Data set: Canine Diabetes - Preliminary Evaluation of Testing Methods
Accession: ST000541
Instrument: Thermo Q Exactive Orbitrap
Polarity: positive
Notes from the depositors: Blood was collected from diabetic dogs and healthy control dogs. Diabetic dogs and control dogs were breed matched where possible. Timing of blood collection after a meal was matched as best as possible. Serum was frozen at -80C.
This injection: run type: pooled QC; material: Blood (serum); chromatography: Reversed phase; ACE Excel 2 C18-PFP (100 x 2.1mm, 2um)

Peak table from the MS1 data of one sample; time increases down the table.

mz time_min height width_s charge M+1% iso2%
153.993 0.07 5.2e5 1 - - -
163.491 0.07 5.1e5 1 - - -
271.916 0.07 4.7e5 1 - - -
327.918 0.07 4.4e5 1 - - -
201.991 0.07 3.9e5 1 - - -
119.523 0.07 3.8e5 1 - - -
96.961 0.07 3.7e5 1 - - -
196.017 0.07 3.6e5 1 - - -
122.964 0.07 3.4e5 1 - - -
326.919 0.07 3.2e5 1 - - -
96.514 0.07 2.8e5 1 - - -
131.974 0.07 2.8e5 1 - - -
312.942 0.07 2.7e5 1 - - -
111.541 0.07 2.6e5 1 - - -
259.893 0.07 2.5e5 1 - - -
161.002 0.07 2.2e5 1 - - -
118.086 0.07 1.4e6 34 1 6 -
130.521 0.07 9.0e5 1 - - -
162.998 0.07 8.7e5 4 - - -
195.993 0.07 6.5e5 1 - - -
116.524 0.07 5.3e5 1 - - -
119.013 0.07 3.9e5 1 - - -
138.495 0.07 3.4e5 1 - - -
149.988 0.07 3.3e5 1 - - -
167.998 0.07 2.8e5 1 - - -
234.956 0.07 2.7e5 1 - - -
126.972 0.07 2.4e5 2 - - -
199.987 0.08 1.1e6 2 - - -
130.966 0.08 1.1e6 2 - - -
86.096 0.08 4.5e5 4 1 7 -
104.107 0.09 4.6e5 20 1 6 -
101.060 0.15 1.7e6 14 - - -
99.080 0.16 2.4e5 17 - - -
176.972 0.17 4.0e5 29 - - -
85.028 0.17 2.3e5 30 - - -
186.956 0.17 2.7e5 30 - - -
87.044 0.17 7.0e5 15 1 5 -
113.096 0.17 2.7e5 21 1 8 -
85.065 0.17 2.6e5 18 - - -
157.122 0.17 2.4e5 31 - - -
127.112 0.18 2.1e5 29 - - -
129.091 0.18 9.0e5 22 - - -
74.060 0.19 1.5e6 22 1 4 -
111.080 0.19 3.3e5 26 - - -
94.005 0.21 5.3e5 19 - - -
200.995 0.21 6.8e5 28 - - -
143.106 0.21 5.1e5 26 1 9 -
127.075 0.21 3.5e5 31 - - -
125.096 0.21 3.0e5 29 - - -
113.060 0.21 5.2e5 29 1 7 -
114.055 0.22 3.0e5 32 - - -
88.039 0.22 2.4e5 26 - - -
99.044 0.23 3.1e5 31 - - -
117.055 0.23 2.3e5 31 - - -
119.081 0.25 1.1e6 22 - - -
141.091 0.25 2.5e5 31 - - -
102.055 0.26 2.6e5 32 - - -
129.055 0.26 2.2e5 28 - - -
177.979 0.26 3.5e5 25 - - -
148.018 0.34 2.2e5 25 - - -
158.003 0.43 4.6e5 29 - - -
150.014 0.49 4.2e5 26 - - -
130.008 0.49 2.9e5 28 - - -
139.982 0.50 6.0e5 29 - - -
120.024 0.50 4.2e5 27 - - -
157.974 0.50 2.4e5 26 - - -
122.019 0.53 4.8e5 26 - - -
136.953 0.56 6.2e5 20 - - -
118.942 0.57 9.0e5 18 - - -
203.223 0.57 6.0e5 9 - - -
139.963 0.57 4.4e5 27 - - -
146.165 0.59 1.8e6 5 - - -
155.030 0.59 6.0e5 3 - - -
95.044 0.59 5.3e5 3 - - -
79.516 0.59 2.5e5 3 - - -
92.541 0.60 3.4e5 3 - - -
84.011 0.60 2.6e5 3 - - -
187.986 0.60 2.4e5 4 - - -
123.014 0.60 1.8e6 3 - - -
73.532 0.60 1.6e6 3 - - -
97.028 0.60 1.1e6 4 - - -
114.004 0.60 5.2e5 3 1 7 63
94.546 0.60 5.0e5 3 - - -
88.521 0.60 3.3e5 3 - - -
89.545 0.60 2.7e5 3 - - -
185.023 0.60 1.7e6 3 1 6 -
114.987 0.60 1.5e6 3 1 12 15
174.024 0.60 1.4e6 3 - - -
79.519 0.60 1.0e6 3 - - -
83.060 0.60 8.3e5 1 - - -
187.056 0.60 8.1e5 3 - - -
100.029 0.60 5.5e5 4 - - -
118.035 0.60 5.5e5 3 - - -
190.002 0.60 5.4e5 3 - - -
127.003 0.60 5.2e5 3 - - -
203.033 0.60 5.2e5 3 - - -
81.014 0.60 5.1e5 3 - - -
142.989 0.60 4.7e5 3 - - -
243.996 0.60 4.6e5 3 1 9 -
88.525 0.60 4.6e5 4 - - -
142.035 0.60 4.0e5 3 - - -
164.040 0.60 3.7e5 3 - - -
154.497 0.60 3.1e5 3 - - -
74.531 0.60 2.4e5 3 - - -
163.002 0.60 2.2e5 3 - - -
100.033 0.61 1.7e6 4 - - -
111.039 0.61 1.4e6 3 - - -
108.536 0.61 1.3e6 3 - - -
123.040 0.61 1.2e6 3 1 13 -
97.991 0.61 9.7e5 3 - - -
136.008 0.61 9.7e5 3 - - -
91.024 0.61 8.8e5 3 - - -
82.022 0.61 8.5e5 2 - - -
132.014 0.61 7.1e5 3 - - -
70.514 0.61 4.9e5 3 - - -
147.025 0.61 4.9e5 3 - - -
243.000 0.61 4.5e5 3 - - -
106.963 0.61 3.7e5 3 - - -
124.015 0.61 3.4e5 3 - - -
72.009 0.61 2.8e5 2 - - -
259.974 0.61 2.7e5 3 - - -
176.022 0.61 2.7e5 3 - - -
118.984 0.61 2.6e5 3 - - -
265.015 0.61 2.6e5 3 - - -
134.991 0.61 2.5e5 3 - - -
133.983 0.61 2.4e5 2 - - -
124.500 0.61 2.3e5 2 - - -
170.040 0.61 2.3e5 3 - - -
89.035 0.61 2.2e5 28 - - -
82.014 0.61 1.4e6 3 - - -
129.979 0.61 1.0e6 3 - - -
97.534 0.61 7.3e5 3 - - -
144.992 0.61 7.3e5 3 - - -
102.535 0.61 7.1e5 3 - - -
91.524 0.61 5.3e5 3 - - -
71.029 0.61 4.2e5 3 - - -
260.009 0.61 3.7e5 3 - - -
106.539 0.61 3.3e5 3 - - -
125.011 0.61 3.2e5 3 - - -
70.980 0.61 2.7e5 3 - - -
88.953 0.61 2.4e5 3 - - -
147.989 0.61 6.1e5 3 - - -
219.984 0.61 5.1e5 3 - - -
93.015 0.61 4.7e5 3 - - -
223.988 0.61 3.9e5 3 - - -
104.523 0.61 3.6e5 3 - - -
92.043 0.61 3.4e5 3 - - -
147.516 0.61 3.0e5 3 - - -
175.026 0.61 2.4e5 3 - - -
239.966 0.62 1.7e6 3 1 17 18
218.983 0.62 1.7e6 3 - - -
241.999 0.62 1.5e6 3 - - -
257.976 0.62 1.4e6 3 1 14 -
234.961 0.62 1.1e6 3 1 16 -
255.944 0.62 1.1e6 3 - - -
130.023 0.62 6.6e5 3 - - -
198.939 0.62 5.4e5 3 1 15 -
200.972 0.62 4.5e5 3 - - -
273.954 0.62 3.9e5 3 - - -
250.938 0.62 3.8e5 3 - - -
90.020 0.62 2.8e5 3 - - -
214.917 0.62 1.6e6 3 - - -
232.928 0.62 1.6e6 3 - - -
116.071 0.62 1.3e6 2 1 5 -
83.060 0.62 7.6e5 1 - - -
74.060 0.62 5.1e5 1 - - -
115.086 0.62 3.7e5 1 - - -
328.897 0.62 2.2e5 3 - - -
130.086 0.62 5.0e5 2 - - -
346.907 0.62 2.5e5 3 - - -
156.042 0.63 1.1e6 2 1 7 10
282.904 0.63 7.6e5 1 - - -
334.914 0.63 6.9e5 1 1 17 16
266.927 0.63 6.2e5 1 1 16 16
350.891 0.63 6.1e5 1 - - -
402.901 0.63 4.3e5 1 1 16 -
284.937 0.63 3.8e5 1 - - -
318.936 0.63 2.6e5 1 - - -
268.960 0.63 2.4e5 1 - - -
211.984 0.63 2.3e5 1 - - -
170.957 0.63 1.5e6 1 - - -
154.980 0.63 7.6e5 1 1 14 13
193.973 0.63 5.3e5 1 - - -
136.969 0.63 5.3e5 1 - - -
177.996 0.63 3.9e5 1 1 10 -
418.878 0.63 3.6e5 1 - - -
470.889 0.63 2.5e5 1 - - -
486.865 0.63 2.2e5 1 - - -
476.906 0.63 4.7e5 2 1 21 19
356.908 0.64 1.8e6 2 1 7 -
424.895 0.64 1.3e6 2 1 9 7
340.931 0.64 1.1e6 2 1 18 15
408.918 0.64 8.0e5 2 1 21 18
304.895 0.64 7.1e5 2 - - -
492.883 0.64 6.9e5 2 - - -
560.870 0.64 5.2e5 2 1 11 -
544.893 0.64 3.3e5 2 1 21 19
612.880 0.64 2.9e5 2 1 20 21
124.037 0.64 2.7e5 5 - - -
832.820 0.64 2.2e5 2 - - -
